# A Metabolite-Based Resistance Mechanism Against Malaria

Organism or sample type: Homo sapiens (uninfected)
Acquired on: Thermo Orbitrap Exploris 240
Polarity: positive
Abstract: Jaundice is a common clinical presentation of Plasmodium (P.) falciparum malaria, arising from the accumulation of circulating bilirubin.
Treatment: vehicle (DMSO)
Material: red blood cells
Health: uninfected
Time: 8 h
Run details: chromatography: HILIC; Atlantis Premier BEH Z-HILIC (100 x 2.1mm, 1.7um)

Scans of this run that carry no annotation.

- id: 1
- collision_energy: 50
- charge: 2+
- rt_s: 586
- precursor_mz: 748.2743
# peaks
1179.659 ; intensité 206
314.411 ; intensité 166
292.137 ; intensité 228
283.070 ; intensité 999
261.087 ; intensité 867

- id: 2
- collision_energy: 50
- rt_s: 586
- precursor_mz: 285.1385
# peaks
241.102 ; intensité 999
240.108 ; intensité 607
239.106 ; intensité 187
131.117 ; intensité 176
106.985 ; intensité 120

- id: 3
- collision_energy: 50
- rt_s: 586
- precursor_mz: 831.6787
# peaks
387.118 ; intensité 796
382.301 ; intensité 999
131.086 ; intensité 877
94.695 ; intensité 868

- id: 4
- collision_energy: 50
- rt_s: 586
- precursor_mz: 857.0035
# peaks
568.793 ; intensité 807
503.133 ; intensité 810
349.195 ; intensité 999
261.088 ; intensité 896
245.089 ; intensité 804

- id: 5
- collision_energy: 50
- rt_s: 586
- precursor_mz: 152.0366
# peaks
152.038 ; intensité 999
120.690 ; intensité 301
111.998 ; intensité 335
70.065 ; intensité 875
62.467 ; intensité 352
54.689 ; intensité 336
47.219 ; intensité 307
44.816 ; intensité 322
42.784 ; intensité 283

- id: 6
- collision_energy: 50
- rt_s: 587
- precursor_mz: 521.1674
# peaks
508.546 ; intensité 25
283.070 ; intensité 999
261.088 ; intensité 72
95.004 ; intensité 23
94.993 ; intensité 24
81.105 ; intensité 25
61.923 ; intensité 22

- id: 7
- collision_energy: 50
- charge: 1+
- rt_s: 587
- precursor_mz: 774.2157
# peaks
537.129 ; intensité 147
299.044 ; intensité 999
277.056 ; intensité 199
222.927 ; intensité 61
197.242 ; intensité 71
161.931 ; intensité 62

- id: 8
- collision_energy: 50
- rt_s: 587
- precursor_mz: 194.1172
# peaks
194.118 ; intensité 632
135.044 ; intensité 999
107.049 ; intensité 220
58.065 ; intensité 288

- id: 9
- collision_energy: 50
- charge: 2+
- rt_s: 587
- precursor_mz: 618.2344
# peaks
298.567 ; intensité 970
190.021 ; intensité 999

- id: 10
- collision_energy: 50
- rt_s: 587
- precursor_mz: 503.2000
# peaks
247.093 ; intensité 999
239.106 ; intensité 595
218.509 ; intensité 291
165.633 ; intensité 323
71.192 ; intensité 271
59.921 ; intensité 254
56.594 ; intensité 242

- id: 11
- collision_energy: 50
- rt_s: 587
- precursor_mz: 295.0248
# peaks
295.025 ; intensité 999
142.635 ; intensité 260
101.765 ; intensité 252
85.523 ; intensité 233
63.569 ; intensité 234

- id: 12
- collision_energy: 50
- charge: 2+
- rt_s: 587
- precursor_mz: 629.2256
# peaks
728.184 ; intensité 953
405.149 ; intensité 999
247.160 ; intensité 867
184.084 ; intensité 864

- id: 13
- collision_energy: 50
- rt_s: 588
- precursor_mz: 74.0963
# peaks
74.096 ; intensité 999
46.065 ; intensité 114

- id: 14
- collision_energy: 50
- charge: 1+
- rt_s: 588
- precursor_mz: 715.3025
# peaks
419.652 ; intensité 207
241.084 ; intensité 205
239.107 ; intensité 999
130.875 ; intensité 191
79.870 ; intensité 189

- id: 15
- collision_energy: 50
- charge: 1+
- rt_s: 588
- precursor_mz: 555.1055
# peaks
261.090 ; intensité 999
254.515 ; intensité 800
180.264 ; intensité 727
139.992 ; intensité 697
108.263 ; intensité 701
79.803 ; intensité 640
71.351 ; intensité 621

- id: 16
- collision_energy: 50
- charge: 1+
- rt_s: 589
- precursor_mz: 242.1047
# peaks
242.106 ; intensité 999
231.179 ; intensité 286
168.919 ; intensité 262
53.951 ; intensité 279

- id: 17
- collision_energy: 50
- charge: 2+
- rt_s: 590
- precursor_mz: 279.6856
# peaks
444.280 ; intensité 94
306.219 ; intensité 191
279.686 ; intensité 999
206.152 ; intensité 450
183.150 ; intensité 197
156.621 ; intensité 109
120.081 ; intensité 343
84.081 ; intensité 329
70.065 ; intensité 235
60.081 ; intensité 103

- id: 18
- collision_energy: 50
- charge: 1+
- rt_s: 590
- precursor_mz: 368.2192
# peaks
263.307 ; intensité 910
228.931 ; intensité 999
156.598 ; intensité 921
74.522 ; intensité 839

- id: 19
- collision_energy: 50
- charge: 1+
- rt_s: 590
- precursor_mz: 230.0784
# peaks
222.680 ; intensité 175
188.705 ; intensité 185
183.713 ; intensité 185
131.725 ; intensité 213
117.358 ; intensité 180
81.469 ; intensité 187
62.168 ; intensité 189
58.472 ; intensité 176
58.065 ; intensité 999
52.966 ; intensité 182

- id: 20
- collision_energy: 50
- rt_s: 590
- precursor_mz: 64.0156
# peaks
62.099 ; intensité 999

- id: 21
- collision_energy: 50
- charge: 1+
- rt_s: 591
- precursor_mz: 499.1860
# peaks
283.644 ; intensité 418
261.088 ; intensité 999
249.187 ; intensité 400
101.956 ; intensité 380
91.315 ; intensité 404

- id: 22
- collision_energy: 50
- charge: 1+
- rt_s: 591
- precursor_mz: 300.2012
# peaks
238.309 ; intensité 870
138.560 ; intensité 999
134.719 ; intensité 766
122.635 ; intensité 865
101.941 ; intensité 876
94.738 ; intensité 907
77.796 ; intensité 816
66.696 ; intensité 847

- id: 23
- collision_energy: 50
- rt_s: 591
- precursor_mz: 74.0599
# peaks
74.060 ; intensité 84
46.065 ; intensité 999

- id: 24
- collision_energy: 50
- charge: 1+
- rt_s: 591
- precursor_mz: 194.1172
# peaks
194.118 ; intensité 659
135.044 ; intensité 999
107.049 ; intensité 266
58.065 ; intensité 323

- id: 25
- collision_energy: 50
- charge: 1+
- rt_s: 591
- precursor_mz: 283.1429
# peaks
239.106 ; intensité 999
106.957 ; intensité 168
90.886 ; intensité 144
89.059 ; intensité 181

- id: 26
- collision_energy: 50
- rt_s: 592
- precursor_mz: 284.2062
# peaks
260.831 ; intensité 277
239.106 ; intensité 999
199.401 ; intensité 295
76.082 ; intensité 279
53.223 ; intensité 305

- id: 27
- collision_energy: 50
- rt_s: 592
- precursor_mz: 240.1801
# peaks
153.040 ; intensité 391
132.122 ; intensité 999
89.079 ; intensité 435
88.076 ; intensité 632
70.065 ; intensité 491
55.085 ; intensité 291

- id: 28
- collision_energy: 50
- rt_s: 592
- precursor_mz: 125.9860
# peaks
122.766 ; intensité 220
108.044 ; intensité 999
62.110 ; intensité 213
41.673 ; intensité 204

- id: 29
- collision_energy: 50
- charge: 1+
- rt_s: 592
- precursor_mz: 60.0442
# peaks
60.044 ; intensité 999
54.712 ; intensité 10
46.255 ; intensité 10
43.018 ; intensité 379
42.034 ; intensité 17

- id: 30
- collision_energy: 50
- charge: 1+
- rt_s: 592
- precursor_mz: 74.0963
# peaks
74.096 ; intensité 999
46.065 ; intensité 108

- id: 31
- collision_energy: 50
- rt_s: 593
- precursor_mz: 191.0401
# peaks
191.041 ; intensité 999
161.418 ; intensité 182
105.963 ; intensité 231
98.834 ; intensité 195
56.295 ; intensité 182
44.478 ; intensité 182

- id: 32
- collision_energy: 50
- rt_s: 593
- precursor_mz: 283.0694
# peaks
283.070 ; intensité 457
268.251 ; intensité 227
239.107 ; intensité 999
137.021 ; intensité 253
113.004 ; intensité 212
76.935 ; intensité 240
51.951 ; intensité 230

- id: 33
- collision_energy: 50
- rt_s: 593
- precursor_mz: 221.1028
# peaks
162.096 ; intensité 261
161.093 ; intensité 109
147.073 ; intensité 999
146.069 ; intensité 408
139.106 ; intensité 192
134.041 ; intensité 450
133.038 ; intensité 413
118.046 ; intensité 142
117.043 ; intensité 157
95.124 ; intensité 128

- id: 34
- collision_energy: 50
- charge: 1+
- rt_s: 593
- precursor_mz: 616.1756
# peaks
616.179 ; intensité 999
557.165 ; intensité 964
498.149 ; intensité 866
497.143 ; intensité 553
157.836 ; intensité 194
90.880 ; intensité 247
79.058 ; intensité 230

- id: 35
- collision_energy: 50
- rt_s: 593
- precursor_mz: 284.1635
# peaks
239.107 ; intensité 999
217.514 ; intensité 809
178.511 ; intensité 892
154.351 ; intensité 890
119.391 ; intensité 947
87.793 ; intensité 906
64.620 ; intensité 894
50.848 ; intensité 846

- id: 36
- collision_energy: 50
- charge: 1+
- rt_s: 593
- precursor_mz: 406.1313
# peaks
406.134 ; intensité 999
154.182 ; intensité 659
67.985 ; intensité 633
53.022 ; intensité 534

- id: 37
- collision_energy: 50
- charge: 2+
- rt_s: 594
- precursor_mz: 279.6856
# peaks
279.686 ; intensité 999
206.653 ; intensité 143
206.153 ; intensité 411
183.149 ; intensité 300
179.720 ; intensité 101
158.583 ; intensité 99
120.081 ; intensité 256
84.081 ; intensité 98
62.236 ; intensité 113
62.020 ; intensité 111

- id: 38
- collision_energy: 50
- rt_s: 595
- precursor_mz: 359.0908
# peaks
308.926 ; intensité 95
191.040 ; intensité 999
97.684 ; intensité 94
91.551 ; intensité 97
52.049 ; intensité 91

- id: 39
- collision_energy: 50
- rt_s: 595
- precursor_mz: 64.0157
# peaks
52.152 ; intensité 972
41.759 ; intensité 999

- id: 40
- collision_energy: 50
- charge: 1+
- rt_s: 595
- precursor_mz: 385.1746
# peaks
239.106 ; intensité 999
204.607 ; intensité 317
168.323 ; intensité 334
145.758 ; intensité 395
129.070 ; intensité 297
113.064 ; intensité 310
66.670 ; intensité 302
50.279 ; intensité 315

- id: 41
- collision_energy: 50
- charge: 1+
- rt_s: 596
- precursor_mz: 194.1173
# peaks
194.117 ; intensité 632
139.908 ; intensité 63
135.044 ; intensité 999
107.050 ; intensité 190
58.065 ; intensité 359

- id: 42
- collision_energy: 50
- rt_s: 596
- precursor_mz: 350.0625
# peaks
312.006 ; intensité 268
238.102 ; intensité 238
160.004 ; intensité 666
159.006 ; intensité 273
117.982 ; intensité 599
116.999 ; intensité 999
106.967 ; intensité 220
99.972 ; intensité 270
89.923 ; intensité 267

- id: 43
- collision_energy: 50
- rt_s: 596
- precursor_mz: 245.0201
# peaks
168.850 ; intensité 355
168.105 ; intensité 339
153.173 ; intensité 423
141.000 ; intensité 383
125.840 ; intensité 356
117.983 ; intensité 999
116.999 ; intensité 870

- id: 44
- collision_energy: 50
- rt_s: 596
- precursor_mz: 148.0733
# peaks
131.053 ; intensité 571
130.050 ; intensité 49
103.058 ; intensité 21
102.075 ; intensité 44
101.071 ; intensité 16
86.031 ; intensité 14
85.048 ; intensité 999
84.044 ; intensité 381
57.053 ; intensité 26
56.050 ; intensité 22

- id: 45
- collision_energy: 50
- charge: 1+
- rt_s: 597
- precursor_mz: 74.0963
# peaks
74.096 ; intensité 999
46.065 ; intensité 107

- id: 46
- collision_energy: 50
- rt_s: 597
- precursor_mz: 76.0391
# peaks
76.039 ; intensité 999
65.963 ; intensité 511
43.714 ; intensité 539

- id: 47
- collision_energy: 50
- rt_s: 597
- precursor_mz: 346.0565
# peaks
256.571 ; intensité 264
187.954 ; intensité 254
155.998 ; intensité 303
128.987 ; intensité 999
103.304 ; intensité 237
61.787 ; intensité 275
53.879 ; intensité 241

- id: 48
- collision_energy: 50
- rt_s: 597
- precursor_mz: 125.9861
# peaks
108.045 ; intensité 999
68.520 ; intensité 261

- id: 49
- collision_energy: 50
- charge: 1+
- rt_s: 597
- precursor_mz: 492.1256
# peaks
480.231 ; intensité 774
228.424 ; intensité 999
154.555 ; intensité 672
115.944 ; intensité 750
103.767 ; intensité 788
103.759 ; intensité 824
94.656 ; intensité 925
82.322 ; intensité 671
72.108 ; intensité 787
58.034 ; intensité 690

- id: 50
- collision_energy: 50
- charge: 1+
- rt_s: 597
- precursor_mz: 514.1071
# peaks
369.047 ; intensité 956
328.051 ; intensité 628
324.050 ; intensité 999
281.007 ; intensité 912
262.202 ; intensité 581
240.989 ; intensité 693
197.982 ; intensité 559
168.943 ; intensité 551
132.132 ; intensité 583

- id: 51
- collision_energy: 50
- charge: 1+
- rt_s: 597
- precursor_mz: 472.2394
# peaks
424.764 ; intensité 476
270.736 ; intensité 534
86.096 ; intensité 999
84.081 ; intensité 568

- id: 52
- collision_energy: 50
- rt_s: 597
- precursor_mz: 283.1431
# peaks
239.106 ; intensité 999
93.125 ; intensité 694
89.060 ; intensité 630
88.897 ; intensité 500

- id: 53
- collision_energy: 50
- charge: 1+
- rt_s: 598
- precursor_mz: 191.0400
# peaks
191.040 ; intensité 999
173.030 ; intensité 217
62.982 ; intensité 112
52.035 ; intensité 117

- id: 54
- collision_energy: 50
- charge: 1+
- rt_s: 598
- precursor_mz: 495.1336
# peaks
222.302 ; intensité 820
159.007 ; intensité 999
96.680 ; intensité 827
94.559 ; intensité 836
92.377 ; intensité 919
73.444 ; intensité 751
59.480 ; intensité 866
56.075 ; intensité 822

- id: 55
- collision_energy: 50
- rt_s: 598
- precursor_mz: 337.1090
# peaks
232.878 ; intensité 554
191.041 ; intensité 999
176.839 ; intensité 516
92.947 ; intensité 632

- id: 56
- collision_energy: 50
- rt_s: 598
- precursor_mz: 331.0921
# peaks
313.082 ; intensité 293
226.049 ; intensité 289
203.034 ; intensité 637
185.023 ; intensité 563
164.859 ; intensité 222
142.018 ; intensité 999
135.169 ; intensité 220
124.007 ; intensité 971
79.088 ; intensité 212

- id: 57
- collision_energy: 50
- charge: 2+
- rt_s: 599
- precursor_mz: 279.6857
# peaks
414.499 ; intensité 299
279.686 ; intensité 999
250.503 ; intensité 226
212.118 ; intensité 215
206.153 ; intensité 586
120.081 ; intensité 424
94.297 ; intensité 267
84.081 ; intensité 490
59.640 ; intensité 234

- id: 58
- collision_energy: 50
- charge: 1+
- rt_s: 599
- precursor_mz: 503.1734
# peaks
443.348 ; intensité 751
374.918 ; intensité 928
324.092 ; intensité 999
263.706 ; intensité 695

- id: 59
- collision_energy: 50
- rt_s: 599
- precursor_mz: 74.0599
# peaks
74.060 ; intensité 65
46.065 ; intensité 999

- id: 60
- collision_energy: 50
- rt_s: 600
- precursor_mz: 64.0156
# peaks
43.291 ; intensité 999

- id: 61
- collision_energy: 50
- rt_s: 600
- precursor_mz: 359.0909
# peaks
227.930 ; intensité 85
191.041 ; intensité 999
132.109 ; intensité 85
68.101 ; intensité 78

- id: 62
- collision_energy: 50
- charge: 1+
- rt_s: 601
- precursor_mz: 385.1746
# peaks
348.397 ; intensité 645
239.106 ; intensité 999
81.561 ; intensité 695
55.037 ; intensité 611
51.266 ; intensité 616

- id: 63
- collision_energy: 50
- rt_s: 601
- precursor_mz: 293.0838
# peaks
293.084 ; intensité 999
285.991 ; intensité 637
200.395 ; intensité 578
148.556 ; intensité 623
143.756 ; intensité 662
108.945 ; intensité 529
106.751 ; intensité 602
72.434 ; intensité 653
61.549 ; intensité 507
53.865 ; intensité 523

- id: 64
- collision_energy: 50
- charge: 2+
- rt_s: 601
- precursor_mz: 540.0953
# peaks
927.112 ; intensité 345
697.626 ; intensité 258
464.679 ; intensité 290
377.000 ; intensité 999
359.974 ; intensité 591
248.941 ; intensité 390

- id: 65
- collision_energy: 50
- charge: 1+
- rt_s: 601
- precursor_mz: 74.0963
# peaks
74.096 ; intensité 999
46.065 ; intensité 110

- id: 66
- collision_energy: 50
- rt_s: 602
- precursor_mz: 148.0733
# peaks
131.053 ; intensité 538
130.050 ; intensité 35
103.058 ; intensité 34
102.075 ; intensité 45
85.048 ; intensité 999
84.044 ; intensité 381
58.932 ; intensité 17
57.085 ; intensité 17
57.053 ; intensité 23
56.050 ; intensité 22

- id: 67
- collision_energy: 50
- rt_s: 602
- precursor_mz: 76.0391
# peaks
76.039 ; intensité 999
59.811 ; intensité 511

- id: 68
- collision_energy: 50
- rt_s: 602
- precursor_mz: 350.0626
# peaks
334.883 ; intensité 372
316.675 ; intensité 393
271.036 ; intensité 697
206.175 ; intensité 384
160.004 ; intensité 942
117.982 ; intensité 600
116.998 ; intensité 999

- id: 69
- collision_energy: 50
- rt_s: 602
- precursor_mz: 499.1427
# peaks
330.197 ; intensité 915
273.352 ; intensité 982
138.081 ; intensité 909
123.339 ; intensité 859
121.488 ; intensité 941
109.537 ; intensité 955
102.481 ; intensité 999
94.292 ; intensité 869
81.490 ; intensité 886
61.359 ; intensité 926

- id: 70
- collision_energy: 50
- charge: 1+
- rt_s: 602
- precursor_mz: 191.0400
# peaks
191.040 ; intensité 999
173.029 ; intensité 152
148.949 ; intensité 116
69.989 ; intensité 106
62.982 ; intensité 129

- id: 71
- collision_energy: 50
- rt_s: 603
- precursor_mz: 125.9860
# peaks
108.044 ; intensité 999
80.049 ; intensité 285
52.911 ; intensité 169

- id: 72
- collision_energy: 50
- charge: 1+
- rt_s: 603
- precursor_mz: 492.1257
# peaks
320.439 ; intensité 779
260.834 ; intensité 797
228.425 ; intensité 999
119.752 ; intensité 750
98.751 ; intensité 784
96.915 ; intensité 751
61.375 ; intensité 818
58.323 ; intensité 610

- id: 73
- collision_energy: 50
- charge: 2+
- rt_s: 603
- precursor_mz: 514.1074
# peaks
592.520 ; intensité 959
210.639 ; intensité 946
205.619 ; intensité 940
134.274 ; intensité 999

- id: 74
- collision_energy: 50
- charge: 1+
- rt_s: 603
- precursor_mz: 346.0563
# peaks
227.228 ; intensité 867
128.988 ; intensité 999
99.909 ; intensité 912
63.961 ; intensité 897

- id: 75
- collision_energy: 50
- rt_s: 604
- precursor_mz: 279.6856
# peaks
221.020 ; intensité 480
206.152 ; intensité 621
183.149 ; intensité 697
112.080 ; intensité 333
84.081 ; intensité 674
58.065 ; intensité 999
56.917 ; intensité 377

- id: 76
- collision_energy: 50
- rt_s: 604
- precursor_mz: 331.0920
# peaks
203.035 ; intensité 999
142.018 ; intensité 646
124.007 ; intensité 847
80.992 ; intensité 608

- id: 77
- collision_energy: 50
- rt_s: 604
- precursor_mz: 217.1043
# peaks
196.747 ; intensité 999
94.316 ; intensité 956
84.398 ; intensité 947
51.297 ; intensité 909

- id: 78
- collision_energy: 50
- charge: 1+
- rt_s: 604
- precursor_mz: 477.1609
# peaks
371.926 ; intensité 844
333.860 ; intensité 953
310.349 ; intensité 999
103.069 ; intensité 892

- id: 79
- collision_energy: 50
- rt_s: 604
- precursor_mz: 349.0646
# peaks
297.608 ; intensité 510
159.006 ; intensité 999
158.323 ; intensité 527
150.932 ; intensité 562
130.598 ; intensité 479
69.640 ; intensité 522
67.877 ; intensité 508
54.273 ; intensité 485

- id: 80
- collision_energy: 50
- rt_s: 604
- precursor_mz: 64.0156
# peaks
41.656 ; intensité 999

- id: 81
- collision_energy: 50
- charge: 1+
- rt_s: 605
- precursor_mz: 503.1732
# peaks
161.077 ; intensité 761
143.817 ; intensité 999
134.854 ; intensité 692
63.821 ; intensité 646
56.291 ; intensité 678

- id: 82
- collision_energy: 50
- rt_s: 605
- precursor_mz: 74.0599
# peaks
74.060 ; intensité 56
46.065 ; intensité 999

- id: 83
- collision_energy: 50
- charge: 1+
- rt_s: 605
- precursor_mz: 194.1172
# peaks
194.118 ; intensité 616
135.044 ; intensité 999
132.105 ; intensité 60
107.049 ; intensité 266
58.065 ; intensité 188

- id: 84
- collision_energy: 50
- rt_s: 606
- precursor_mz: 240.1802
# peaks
73.662 ; intensité 999
62.836 ; intensité 949
56.477 ; intensité 913

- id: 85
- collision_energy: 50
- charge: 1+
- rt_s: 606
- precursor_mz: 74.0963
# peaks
74.096 ; intensité 999
46.065 ; intensité 105

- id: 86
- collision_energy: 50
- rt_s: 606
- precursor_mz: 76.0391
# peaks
76.039 ; intensité 999
44.748 ; intensité 557

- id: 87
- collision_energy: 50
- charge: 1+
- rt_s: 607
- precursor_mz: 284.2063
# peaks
206.145 ; intensité 604
184.072 ; intensité 999
140.922 ; intensité 599
124.999 ; intensité 729
101.041 ; intensité 608
86.097 ; intensité 966
64.066 ; intensité 529

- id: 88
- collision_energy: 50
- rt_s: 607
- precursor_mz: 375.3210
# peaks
290.922 ; intensité 856
275.399 ; intensité 854
190.944 ; intensité 845
180.369 ; intensité 999
156.563 ; intensité 760
141.233 ; intensité 764
136.776 ; intensité 846
59.929 ; intensité 811

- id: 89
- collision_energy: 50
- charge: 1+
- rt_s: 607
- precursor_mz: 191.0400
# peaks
112.980 ; intensité 305
109.055 ; intensité 290
74.060 ; intensité 468
69.966 ; intensité 280
60.081 ; intensité 999

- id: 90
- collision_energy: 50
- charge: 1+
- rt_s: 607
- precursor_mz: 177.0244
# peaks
177.025 ; intensité 999
122.896 ; intensité 445
71.273 ; intensité 447
59.104 ; intensité 484
48.838 ; intensité 432
44.067 ; intensité 396

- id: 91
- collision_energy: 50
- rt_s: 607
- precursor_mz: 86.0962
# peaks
86.097 ; intensité 999
44.050 ; intensité 383

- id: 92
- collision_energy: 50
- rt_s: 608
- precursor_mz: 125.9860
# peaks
108.044 ; intensité 999
102.438 ; intensité 228
88.754 ; intensité 259
84.959 ; intensité 260
59.848 ; intensité 244
50.448 ; intensité 203
49.455 ; intensité 220
45.710 ; intensité 225
44.894 ; intensité 235

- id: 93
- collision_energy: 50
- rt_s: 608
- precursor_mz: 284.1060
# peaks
284.107 ; intensité 414
184.073 ; intensité 529
178.792 ; intensité 282
163.915 ; intensité 302
125.000 ; intensité 548
111.863 ; intensité 272
86.096 ; intensité 999

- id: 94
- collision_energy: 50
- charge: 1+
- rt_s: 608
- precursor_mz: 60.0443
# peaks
60.044 ; intensité 999
49.867 ; intensité 10
43.018 ; intensité 342
42.034 ; intensité 26

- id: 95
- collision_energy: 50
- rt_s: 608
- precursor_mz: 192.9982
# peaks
109.998 ; intensité 999
81.075 ; intensité 798
79.012 ; intensité 737
66.086 ; intensité 958

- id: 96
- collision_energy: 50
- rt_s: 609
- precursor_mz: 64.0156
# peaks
43.488 ; intensité 999

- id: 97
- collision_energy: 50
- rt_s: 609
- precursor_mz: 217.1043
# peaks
217.106 ; intensité 999
127.640 ; intensité 501
94.728 ; intensité 458
82.208 ; intensité 478
65.262 ; intensité 463
61.220 ; intensité 550
48.807 ; intensité 475

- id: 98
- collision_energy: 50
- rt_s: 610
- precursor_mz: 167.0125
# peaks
102.970 ; intensité 134
84.960 ; intensité 999
44.924 ; intensité 139

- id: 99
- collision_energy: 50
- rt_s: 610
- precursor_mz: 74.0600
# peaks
74.060 ; intensité 73
46.065 ; intensité 999

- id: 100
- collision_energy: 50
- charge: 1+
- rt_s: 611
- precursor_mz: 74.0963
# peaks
74.096 ; intensité 999
46.065 ; intensité 113
